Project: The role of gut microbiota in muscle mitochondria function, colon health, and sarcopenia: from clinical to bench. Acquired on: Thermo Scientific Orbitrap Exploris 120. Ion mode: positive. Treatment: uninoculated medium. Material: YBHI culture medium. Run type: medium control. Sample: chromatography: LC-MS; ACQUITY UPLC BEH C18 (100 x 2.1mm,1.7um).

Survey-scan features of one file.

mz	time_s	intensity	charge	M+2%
414.2	117	4.1e5	-	-
560.4	117	1.4e6	1	-
163.1	117	1.1e6	-	-
693.4	117	1.1e6	-	-
185.2	118	3.4e6	-	-
546.4	118	3.1e6	1	-
598.3	118	1.8e6	-	-
524.3	118	1.4e6	-	-
580.4	118	1.4e6	-	-
558.3	118	1.0e6	1	-
272.2	118	8.1e5	-	-
574.4	118	7.3e5	-	-
672.4	118	4.6e5	-	-
394.2	119	3.8e6	1	18
365.2	119	3.6e6	-	-
604.3	119	3.5e6	-	-
374.2	119	2.5e6	-	-
261.1	119	2.3e6	-	-
398.2	119	2.1e6	1	-
338.2	119	2.0e6	-	-
181.1	119	1.6e6	-	-
354.1	119	1.6e6	-	-
602.3	119	1.3e6	-	-
422.3	119	8.3e5	-	-
192.1	119	6.9e5	-	-
582.3	119	6.9e5	-	-
751.4	119	6.3e5	-	-
130.1	119	6.0e5	-	-
584.3	119	5.6e5	-	-
635.3	119	1.7e6	-	-
477.3	119	7.6e5	-	-
416.3	119	7.3e5	-	-
467.3	119	5.4e5	-	-
660.4	119	4.8e5	-	-
167.1	119	4.8e5	-	-
749.4	119	4.1e5	-	-
89.0	120	2.9e6	-	-
310.2	120	2.2e6	-	-
72.1	120	2.0e6	-	-
106.1	120	1.9e6	-	-
183.1	120	1.9e6	-	-
592.3	120	1.9e6	-	-
566.4	120	1.4e6	1	-
326.1	120	9.6e5	-	-
685.4	120	8.9e5	-	-
172.0	120	7.0e5	-	-
358.2	121	1.7e6	-	-
334.2	121	1.5e6	-	-
493.3	121	9.2e5	-	-
730.4	121	5.9e5	-	-
282.1	121	5.3e5	-	-
449.2	121	3.7e6	1	-
588.4	121	2.9e6	1	-
408.2	121	2.4e6	-	-
216.1	121	2.2e6	1	-
638.3	121	1.8e6	-	-
199.1	121	1.3e6	-	-
308.2	121	1.3e6	-	-
259.2	121	1.2e6	-	-
562.4	121	8.0e5	-	-
112.1	121	8.0e5	-	-
362.2	121	7.9e5	-	-
225.2	121	7.0e5	-	-
522.4	121	5.0e5	-	-
745.4	121	3.0e5	-	-
315.2	121	2.2e5	-	-
675.4	122	2.4e6	1	-
415.3	122	2.3e6	-	-
802.5	122	1.1e6	1	-
150.1	122	8.6e5	-	-
515.3	122	8.2e5	-	-
624.3	122	6.9e5	-	-
271.1	122	6.7e5	-	-
532.3	122	6.6e5	-	-
260.1	122	5.8e5	-	-
400.2	122	4.9e5	-	-
142.1	122	4.8e5	-	-
201.1	122	3.0e5	-	-
824.4	122	2.8e5	-	-
378.2	123	2.2e6	-	-
188.1	123	1.7e6	1	-
605.3	123	1.4e6	1	-
459.3	123	1.1e6	1	-
731.4	123	1.1e6	1	-
671.4	123	1.0e6	-	-
739.4	123	1.0e6	1	-
230.1	123	9.5e5	-	-
733.4	123	7.6e5	-	-
526.4	123	7.5e5	-	-
761.4	123	6.9e5	-	-
594.4	123	6.8e5	-	-
478.3	123	5.3e5	-	-
425.3	123	5.2e5	-	-
258.1	123	4.4e5	-	-
691.4	123	4.0e5	-	-
127.1	123	3.9e5	-	-
339.2	123	3.7e5	-	-
294.2	123	3.6e5	-	-
618.4	123	3.5e5	-	-
101.1	123	3.3e5	-	-
782.5	123	3.2e5	-	-
154.1	123	2.5e5	-	-
401.3	123	2.4e6	1	-
703.4	123	1.2e6	1	-
496.3	123	1.1e6	1	-
754.5	123	9.8e5	1	-
683.4	123	8.9e5	-	-
388.2	123	8.6e5	-	-
705.4	123	6.2e5	-	-
285.2	123	5.7e5	-	-
266.2	123	4.9e5	-	-
701.4	123	4.7e5	-	-
776.5	123	4.7e5	1	-
220.1	123	4.1e5	-	-
725.4	123	3.8e5	-	-
723.4	123	3.3e5	-	-
697.4	123	3.2e5	-	-
116.1	124	1.9e6	-	-
655.4	124	1.4e6	-	-
499.3	124	8.6e5	-	-
338.2	124	8.0e5	-	-
257.1	124	6.6e5	-	-
673.5	124	6.2e5	-	-
384.2	124	5.0e5	-	-
650.4	124	2.9e5	-	-
715.4	124	2.5e5	-	-
247.1	125	2.5e6	1	-
370.2	125	2.1e6	-	-
392.2	125	7.8e5	-	-
525.3	125	6.0e5	-	-
273.1	125	5.8e5	-	-
321.2	125	5.5e5	-	-
353.2	125	5.0e5	-	-
665.4	125	5.0e5	-	-
719.4	125	2.6e5	-	-
480.3	125	2.6e5	-	-
664.4	125	2.5e5	-	-
350.2	125	3.2e6	1	23
123.1	125	1.9e6	-	-
528.4	125	1.3e6	1	-
677.4	125	9.2e5	1	-
219.1	125	8.1e5	-	-
385.2	125	7.3e5	-	-
612.3	125	5.8e5	1	-
396.2	125	4.8e5	-	-
423.3	125	4.3e5	-	-
519.3	125	3.9e5	-	-
127.1	125	3.8e5	-	-
389.2	125	3.6e5	-	-
631.1	125	3.5e5	-	-
432.3	125	2.3e5	-	-
445.3	126	2.8e6	1	-
227.1	126	2.7e6	1	-
368.2	126	2.6e6	-	-
263.1	126	2.0e6	1	-
324.2	126	1.9e6	1	-
149.1	126	1.7e6	-	-
458.3	126	1.4e6	-	-
476.3	126	1.1e6	-	-
300.2	126	1.0e6	-	-
391.2	126	8.5e5	-	-
500.3	126	6.3e5	-	-
340.2	126	6.2e5	-	-
543.3	126	6.0e5	-	-
470.3	126	5.8e5	-	-
669.4	126	5.6e5	-	-
199.2	126	4.9e5	-	-
651.4	126	4.9e5	-	-
293.1	126	4.8e5	-	-
668.3	126	4.1e5	-	-
468.3	126	3.7e5	-	-
289.2	126	3.5e5	-	-
611.4	126	3.5e5	-	-
631.4	126	2.8e5	-	-
242.1	126	2.4e5	-	-
630.4	126	2.3e5	-	-
181.1	127	1.7e6	-	-
156.1	127	1.5e6	1	-
498.3	127	9.7e5	-	-
589.3	127	7.0e5	-	-
685.4	127	6.7e5	1	-
307.0	127	5.7e5	-	-
608.3	127	5.7e5	-	-
120.1	127	4.9e5	-	-
670.4	127	4.5e5	-	-
520.3	127	3.4e5	-	-
291.1	127	1.8e6	-	-
397.2	127	1.7e6	-	-
570.3	127	1.2e6	-	-
720.4	127	9.7e5	-	-
721.4	127	8.7e5	1	-
430.3	127	8.6e5	-	-
647.4	127	8.4e5	1	-
687.3	127	8.1e5	1	-
603.4	127	7.5e5	-	-
674.3	127	6.9e5	-	-
597.3	127	6.8e5	-	-
614.3	127	6.6e5	-	-
794.5	127	5.6e5	1	-
640.4	127	4.6e5	-	-
610.3	127	4.3e5	-	-
713.4	127	3.8e5	-	-
709.3	127	2.3e5	-	-
658.3	128	2.4e6	-	-
537.2	128	2.2e6	1	-
576.2	128	2.1e6	1	12
279.2	128	1.8e6	-	-
845.5	128	9.1e5	1	-
559.1	128	9.0e5	-	-
526.4	128	7.5e5	-	-
734.5	128	7.3e5	1	-
772.5	128	7.1e5	1	-
626.3	128	6.1e5	-	-
206.1	128	5.6e5	-	-
538.2	128	5.2e5	-	-
867.5	128	4.7e5	-	-
70.7	128	4.5e5	-	-
667.4	128	3.9e5	-	-
728.5	129	1.8e6	1	-
590.3	129	1.7e6	-	-
695.4	129	8.2e5	1	-
750.5	129	6.5e5	-	-
616.4	129	4.9e5	-	-
773.4	129	4.5e5	-	-
223.1	129	3.6e5	-	-
101.1	129	3.6e5	-	-
853.6	129	2.3e6	1	13
313.1	129	2.2e6	-	-
768.5	129	1.6e6	1	-
465.2	129	1.5e6	1	-
754.5	129	1.1e6	1	-
875.6	129	1.1e6	1	-
802.5	129	9.9e5	1	-
748.5	129	9.7e5	-	-
344.2	129	9.7e5	-	-
859.5	129	9.7e5	1	-
243.1	129	9.0e5	-	-
931.6	129	8.4e5	1	-
879.5	129	7.7e5	1	-
274.2	129	5.0e5	-	-
826.4	129	4.8e5	-	-
865.5	129	3.9e5	-	-
649.4	129	3.6e5	-	-
812.5	129	3.5e5	-	-
953.6	129	3.3e5	1	-
792.5	129	3.1e5	-	-
657.4	130	2.1e6	-	-
485.2	130	2.1e6	1	-
596.3	130	2.0e6	-	-
643.4	130	1.9e6	1	-
527.3	130	1.7e6	-	-
984.6	130	1.7e6	1	-
364.2	130	1.5e6	-	-
553.3	130	1.3e6	-	-
899.6	130	1.1e6	1	-
1006.6	130	7.8e5	1	-
1062.6	130	6.5e5	1	-
518.4	130	5.9e5	-	-
165.1	130	5.8e5	-	-
933.5	130	5.8e5	-	-
1115.6	130	5.6e5	-	-
679.4	130	5.1e5	1	-
917.5	130	4.1e5	-	-
873.5	130	3.9e5	-	-
806.5	130	3.0e5	-	-
1084.6	130	2.9e5	1	-
544.3	130	2.7e5	-	-
814.5	130	2.4e5	-	-
592.3	130	2.3e5	-	-
413.3	131	2.4e6	-	-
532.3	131	2.3e6	1	-
623.3	131	1.3e6	-	-
259.2	131	1.2e6	-	-
405.2	131	9.8e5	-	-
435.2	131	8.7e5	-	-
837.5	131	7.6e5	1	-
885.5	131	7.3e5	-	-
389.2	131	4.4e5	-	-
662.4	131	4.2e5	-	-
1048.6	131	4.1e5	1	-
390.2	131	3.9e5	-	-
675.4	131	3.6e5	1	-
707.4	131	3.4e5	-	-
487.3	131	3.4e6	-	-
275.1	131	2.6e6	-	-
440.2	131	1.9e6	-	-
334.2	131	1.8e6	-	-
415.3	131	1.7e6	-	-
181.1	131	1.5e6	-	-
624.3	131	1.5e6	1	-
387.3	131	1.3e6	-	-
609.4	131	5.8e5	-	-
509.2	131	5.5e5	1	-
786.5	131	5.1e5	-	-
968.6	131	4.8e5	1	-
746.4	131	4.3e5	-	-
757.5	131	3.5e5	-	-
921.5	131	3.1e5	-	-
730.4	131	2.9e5	-	-
1070.6	131	2.6e5	-	-
241.2	132	1.9e6	-	-
683.4	132	4.4e5	-	-
154.1	132	3.5e5	-	-
611.4	132	3.1e5	-	-
199.1	133	1.4e6	-	-
726.5	133	9.9e5	1	-
598.3	133	7.4e5	-	-
451.2	133	4.9e5	-	-
661.4	133	3.9e5	-	-
1036.5	133	3.6e5	1	-
622.3	133	3.3e5	-	-
103.0	133	2.8e5	-	-
254.1	133	2.6e5	-	-
628.4	133	3.3e6	-	-
752.5	133	3.1e6	1	-
453.3	133	2.9e6	1	-
336.2	133	2.7e6	1	23
738.5	133	2.5e6	1	-
529.2	133	2.5e6	-	-
230.1	133	2.3e6	-	-
574.3	133	2.1e6	1	-
843.5	133	2.1e6	-	-
185.1	133	2.1e6	1	-
901.5	133	1.5e6	1	-
352.2	133	1.4e6	-	-
821.5	133	1.3e6	-	-
691.4	133	1.1e6	1	-
923.5	133	1.1e6	1	-
572.3	133	1.1e6	-	-
832.5	133	1.0e6	1	-
915.5	133	9.6e5	1	-
818.5	133	8.4e5	1	-
937.5	133	6.7e5	1	-
939.5	133	6.3e5	-	-
271.1	133	5.7e5	-	-
578.3	133	5.0e5	-	-
273.2	133	4.5e5	-	-
298.2	133	3.5e5	-	-
689.4	133	2.8e5	-	-
568.4	133	2.7e5	-	-
801.5	133	2.5e5	-	-
640.3	133	2.5e5	-	-
469.3	134	2.1e6	-	-
431.3	134	2.0e6	-	-
698.4	134	2.0e6	1	-
167.1	134	1.1e6	-	-
720.4	134	6.8e5	-	-
211.1	134	6.4e5	-	-
729.4	134	3.3e5	-	-
386.2	134	3.0e5	-	-
460.3	134	2.9e5	-	-
229.2	135	3.7e6	-	-
406.2	135	2.1e6	-	-
312.2	135	1.6e6	-	-
764.5	135	1.2e6	-	-
778.5	135	1.2e6	1	28
484.3	135	1.2e6	-	-
641.4	135	8.2e5	-	-
169.1	135	7.5e5	-	-
503.3	135	3.2e5	-	-
681.4	135	2.9e5	-	-
592.3	135	2.8e5	-	-
822.5	135	3.4e6	1	-
742.5	135	2.9e6	1	-
354.2	135	2.4e6	1	-
619.4	135	2.4e6	1	-
685.4	135	1.8e6	1	-
981.6	135	1.8e6	1	-
1003.6	135	1.8e6	1	-
659.4	135	1.7e6	1	-
673.4	135	1.7e6	1	-
1002.6	135	1.7e6	-	-
804.5	135	1.7e6	1	-
844.5	135	1.5e6	1	-
963.6	135	1.3e6	1	-
276.1	135	1.2e6	-	-
883.5	135	1.1e6	-	-
370.2	135	1.0e6	-	-
1024.5	135	9.6e5	1	-
612.4	135	9.4e5	-	-
520.3	135	5.3e5	-	-
758.5	135	5.1e5	-	-
814.5	135	5.0e5	1	-
945.5	135	4.5e5	-	-
826.5	135	3.5e5	-	-
300.1	136	1.3e6	-	-
310.2	136	1.1e6	-	-
507.2	136	1.0e6	-	-
197.1	136	8.7e5	1	-
209.1	136	7.4e5	-	-
523.3	136	3.9e5	-	-
798.4	136	2.4e5	-	-
498.3	137	2.7e6	1	-
447.3	137	2.2e6	1	-
306.1	137	2.2e6	-	-
407.2	137	1.7e6	-	-
459.3	137	1.1e6	-	-
265.2	137	1.0e6	-	-
396.2	137	6.6e5	-	-
432.2	137	6.5e5	-	-
